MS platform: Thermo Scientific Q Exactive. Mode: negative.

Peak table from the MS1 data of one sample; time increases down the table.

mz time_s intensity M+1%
103.040 181 4.0e5 -
108.030 181 3.6e5 -
146.867 181 2.4e5 -
144.870 181 2.4e5 -
131.071 182 2.1e5 -
105.038 183 4.4e5 -
75.009 183 1.0e6 -
96.922 183 7.1e5 -
159.086 183 3.9e5 -
90.019 183 2.2e5 -
173.082 183 2.1e5 -
92.035 183 3.8e5 -
198.954 184 3.3e5 -
116.973 185 6.1e5 -
99.009 185 2.5e5 -
167.066 185 2.3e5 -
128.035 186 5.6e5 -
200.932 187 2.2e5 -
218.104 188 8.2e5 -
134.047 189 2.5e5 -
130.087 191 1.7e6 -
116.072 191 9.4e5 -
119.017 191 2.4e5 -
71.014 200 1.0e6 -
330.919 208 3.1e5 26
252.942 208 2.1e5 -
208.065 208 2.7e5 -
159.066 210 2.8e5 -
179.038 212 3.0e5 -
94.981 214 2.2e5 -
86.000 214 1.4e6 -
87.045 214 3.3e5 -
106.041 215 4.3e5 -
219.176 219 3.0e5 -
248.582 219 4.4e5 -
281.249 220 1.1e6 -
339.200 220 4.9e5 -
159.064 221 1.2e6 5
144.046 221 1.2e6 -
135.045 221 4.6e5 -
282.252 221 2.2e5 -
78.919 221 1.6e6 -
393.278 221 6.8e5 -
265.148 221 3.2e5 -
269.249 221 3.0e5 20
248.080 222 1.6e6 -
256.237 222 1.5e6 8
311.169 222 8.6e5 -
325.185 222 7.1e5 -
253.218 222 5.4e5 -
297.153 222 4.5e5 19
396.349 222 2.5e5 26
116.929 224 2.1e5 -
255.197 224 2.8e5 21
126.905 224 2.6e5 -
372.304 225 2.2e5 -
241.218 225 4.3e5 -
98.949 226 5.3e5 -
227.202 227 7.6e5 15
146.025 227 2.6e5 -
208.986 227 2.1e5 -
329.153 228 2.7e5 -
275.114 230 2.3e5 -
215.056 231 2.5e5 -
199.171 232 6.7e5 13
229.145 232 3.5e5 14
293.176 232 6.7e5 22
289.130 232 5.5e5 16
269.213 232 3.8e5 19
253.085 232 2.8e5 -
106.041 232 2.5e5 -
245.067 232 2.2e5 -
223.997 233 4.3e5 -
277.130 233 2.9e5 -
171.139 236 5.8e5 12
243.160 236 2.5e5 -
248.998 236 1.3e6 -
217.108 236 4.0e5 -
273.135 236 1.2e6 15
299.078 236 2.4e5 -
117.019 237 1.3e6 5
161.009 237 8.5e5 -
311.127 237 2.7e5 -
299.260 237 2.3e5 -
116.004 237 3.0e5 -
159.030 237 2.1e5 -
253.145 237 3.6e5 -
177.041 238 4.6e5 -
243.088 238 2.7e5 -
227.166 238 8.8e5 15
163.077 238 2.8e5 -
359.172 238 2.7e5 -
299.114 238 2.5e5 -
343.177 238 2.3e5 -
271.228 238 2.3e5 -
269.176 238 2.5e5 -
169.051 238 2.2e5 -
143.108 239 1.3e6 -
241.108 239 4.1e5 -
148.041 239 3.5e5 -
179.035 239 2.6e5 -
313.166 239 2.5e5 -
259.119 239 1.1e6 -
299.187 239 9.9e5 18
255.088 239 9.1e5 15
271.119 239 5.5e5 17
512.269 239 5.4e5 33
259.083 239 4.8e5 -
255.161 239 4.7e5 17
335.163 239 3.3e5 -
229.072 239 3.1e5 -
555.273 239 3.1e5 40
269.104 239 3.0e5 -
315.146 239 2.9e5 -
201.041 239 2.8e5 -
255.124 239 2.8e5 -
211.134 239 2.7e5 -
333.092 239 2.2e5 -
241.012 239 2.1e5 -
202.091 239 8.6e5 -
167.035 239 5.9e5 -
227.093 239 4.1e5 -
113.061 239 3.6e5 -
149.061 239 3.5e5 -
197.082 239 3.1e5 -
183.066 239 2.4e5 -
283.192 239 2.3e5 -
313.203 239 2.3e5 -
285.099 239 2.2e5 -
313.131 239 2.1e5 -
241.073 240 1.5e6 13
241.145 240 1.3e6 14
229.108 240 1.1e6 -
265.075 240 8.4e5 -
507.273 240 7.7e5 31
187.098 240 4.7e5 -
189.041 240 4.1e5 -
145.087 240 4.1e5 -
283.156 240 4.0e5 19
241.031 240 3.6e5 -
185.082 240 3.5e5 -
301.130 240 3.5e5 -
239.129 240 3.4e5 -
287.114 240 3.4e5 -
285.135 240 2.9e5 -
369.301 240 2.4e5 -
297.171 240 2.1e5 -
199.134 240 6.3e5 12
187.061 240 3.7e5 -
285.171 240 2.6e5 -
283.119 240 2.5e5 -
271.155 240 2.5e5 -
129.092 240 1.2e6 10
257.103 240 1.0e6 16
243.124 240 8.2e5 14
257.140 240 5.7e5 15
299.150 240 3.6e5 -
185.046 240 3.4e5 -
239.093 240 2.2e5 -
245.103 240 4.6e5 -
233.103 240 4.2e5 -
123.045 240 3.7e5 -
227.129 240 3.6e5 -
199.061 240 2.3e5 -
157.051 241 9.2e5 -
95.025 241 1.7e6 5
231.088 241 6.7e5 15
334.252 241 4.9e5 22
145.014 241 3.5e5 -
864.577 241 3.2e5 57
97.066 241 3.2e5 -
201.113 241 2.6e5 -
297.135 241 2.4e5 -
136.077 241 2.1e5 -
844.567 241 2.6e5 51
134.895 242 1.5e6 -
840.533 242 8.2e5 57
840.577 242 5.5e5 50
333.112 242 5.2e5 -
819.532 242 2.5e5 -
816.533 242 1.4e6 46
136.892 243 4.9e5 -
71.014 243 8.8e5 -
313.100 243 3.1e5 -
816.576 243 2.2e5 51
98.967 243 1.0e6 -
792.533 243 6.7e5 48
159.066 243 2.9e5 -
426.186 244 4.6e5 25
218.104 244 2.9e5 -
181.062 247 2.1e5 -
208.935 248 2.2e5 -
106.041 259 5.9e5 -
83.025 259 2.1e5 -
185.118 271 4.0e5 -
330.919 271 3.2e5 -
171.103 304 1.0e6 -
199.098 318 2.9e5 -
106.041 320 3.3e5 -
514.285 338 3.7e5 -
692.670 360 2.8e5 -
730.003 365 2.4e5 -
641.665 367 2.3e5 -
127.017 372 3.0e5 -
408.655 379 2.4e5 -
444.656 380 4.4e5 -
658.667 382 2.8e5 -
206.040 384 3.7e5 -
836.676 386 4.1e5 29
800.674 386 2.2e5 -
839.005 386 3.2e5 -
782.341 387 2.4e5 -
482.654 390 2.4e5 -
697.330 391 3.3e5 -
605.663 392 2.3e5 -
464.321 393 2.6e5 -
427.654 393 5.2e5 -
802.006 393 2.5e5 -
496.328 393 2.4e5 -
784.338 394 3.8e5 -
785.003 394 3.6e5 -
447.319 394 2.6e5 -
496.994 394 4.8e5 -
516.658 395 4.8e5 -
659.332 395 2.7e5 -
587.996 396 2.5e5 -
694.668 397 6.0e5 22
694.002 397 5.3e5 -
500.988 397 4.4e5 -
127.017 397 3.3e5 -
498.325 398 8.2e5 -
409.321 398 2.8e5 -
515.327 398 3.3e5 -
98.949 398 3.4e5 -
514.661 398 2.2e5 -
462.324 399 2.6e5 -
640.333 402 2.6e5 -
766.004 402 2.3e5 -
428.320 402 4.9e5 -
836.010 402 4.8e5 -
838.672 403 3.9e5 -
428.985 403 3.7e5 -
783.672 403 3.4e5 -
801.340 403 2.8e5 -
518.656 403 2.6e5 -
588.661 403 2.1e5 -
766.670 403 2.2e5 -
695.334 403 5.8e5 -
693.336 403 4.2e5 -
480.657 403 4.1e5 -
552.660 403 4.0e5 -
696.665 403 3.9e5 -
551.328 404 3.5e5 -
479.991 404 3.0e5 -
659.998 404 2.3e5 -
767.336 404 2.2e5 -
438.485 404 4.1e5 -
385.482 404 4.0e5 -
606.329 404 2.6e5 -
786.335 404 2.3e5 -
839.338 405 3.8e5 -
840.004 405 3.6e5 -
446.653 405 3.8e5 -
445.322 405 5.3e5 -
436.488 406 7.1e5 -
500.322 406 6.3e5 -
695.999 406 5.3e5 -
783.006 406 3.8e5 -
835.343 406 2.6e5 -
802.671 406 2.6e5 -
765.338 406 2.1e5 -
429.651 406 2.4e5 -
803.337 406 2.3e5 -
553.325 407 4.0e5 -
642.996 407 2.2e5 -
498.991 407 9.5e5 -
516.991 407 4.5e5 88
481.323 407 3.8e5 -
519.987 407 2.7e5 -
410.652 407 2.7e5 -
517.990 407 7.4e5 -
499.657 408 8.3e5 -
439.484 408 2.5e5 -
553.991 408 2.9e5 -
837.008 408 3.2e5 -
497.660 409 8.2e5 -
550.662 409 2.7e5 -
426.323 409 3.9e5 -
640.998 409 2.7e5 -
70.927 409 2.2e5 -
426.988 410 5.0e5 -
785.669 410 2.7e5 -
642.330 410 2.6e5 -
551.994 410 4.5e5 -
623.997 410 2.7e5 -
241.031 410 2.6e5 -
568.996 410 2.1e5 -
837.341 410 4.6e5 -
443.991 410 3.8e5 -
481.989 411 3.4e5 -
582.378 412 3.7e5 34
463.655 412 3.7e5 -
508.341 412 3.3e5 -
514.994 412 3.9e5 -
544.318 412 3.4e5 34
296.617 412 3.0e5 -
556.318 413 1.6e6 37
619.290 413 1.5e6 33
514.285 413 1.1e6 28
489.491 413 7.9e5 -
476.279 413 7.4e5 29
478.295 413 5.3e5 25
192.067 413 3.8e5 -
504.310 413 2.6e5 -
457.237 413 2.6e5 -
231.078 413 2.4e5 -
313.239 413 2.2e5 -
410.201 413 2.1e5 -
524.300 413 1.1e6 26
383.485 413 1.0e6 -
461.991 413 9.0e5 -
411.984 413 8.6e5 -
528.309 413 3.7e5 34
425.657 413 2.7e5 -
570.994 413 2.6e5 -
409.236 413 2.3e5 -
459.994 413 2.2e5 -
496.269 413 3.9e5 30
462.287 413 2.7e5 -
568.268 413 2.2e5 -
515.993 414 8.9e5 -
435.490 414 6.9e5 -
571.289 414 4.1e5 -
465.985 414 4.1e5 -
492.487 414 3.6e5 -
305.161 414 3.4e5 -
534.305 414 3.0e5 -
433.236 414 2.9e5 -
412.982 414 2.4e5 -
408.988 414 8.3e5 -
437.487 414 6.8e5 -
445.988 414 5.3e5 -
275.481 414 4.8e5 -
487.494 414 3.6e5 -
277.479 414 3.2e5 -
587.329 414 2.6e5 -
406.991 414 2.5e5 -
300.985 414 3.3e5 -
299.223 414 3.1e5 -
357.982 415 1.1e6 -
332.479 415 5.1e5 -
106.923 415 1.5e6 -
246.982 415 1.5e6 -
464.987 415 1.3e6 -
460.993 415 1.1e6 -
463.988 415 1.0e6 -
358.980 415 9.1e5 -
381.488 415 8.2e5 -
490.490 415 8.1e5 -
410.985 415 7.8e5 -
302.982 415 6.1e5 -
178.051 415 5.3e5 -
466.984 415 4.7e5 -
146.967 415 4.6e5 -
380.489 415 3.5e5 -
597.495 415 2.7e5 -
250.977 415 1.6e6 -
407.990 415 1.2e6 -
299.986 415 1.1e6 -
127.944 415 1.0e6 -
327.486 415 1.0e6 -
488.493 415 6.5e5 -
252.974 415 5.8e5 -
110.917 415 5.6e5 -
434.491 415 4.4e5 -
352.989 415 4.3e5 -
501.654 415 3.2e5 -
304.979 415 3.1e5 -
542.494 415 2.6e5 -
413.981 415 2.6e5 -
544.491 415 2.5e5 -
307.974 415 2.4e5 -
518.989 415 2.4e5 -
433.492 415 2.2e5 -
108.920 415 1.5e6 -
353.988 415 7.8e5 -
359.979 415 2.6e5 -
91.967 416 1.0e6 -
199.970 416 1.1e6 -
838.007 416 7.0e5 -
384.484 416 6.8e5 -
491.488 416 5.6e5 -
405.993 416 3.2e5 -
326.488 416 2.7e5 -
331.480 416 1.2e6 -
215.093 416 6.6e5 -
276.480 416 4.6e5 -
172.098 416 2.7e5 -
596.496 416 2.6e5 -
458.996 416 2.4e5 -
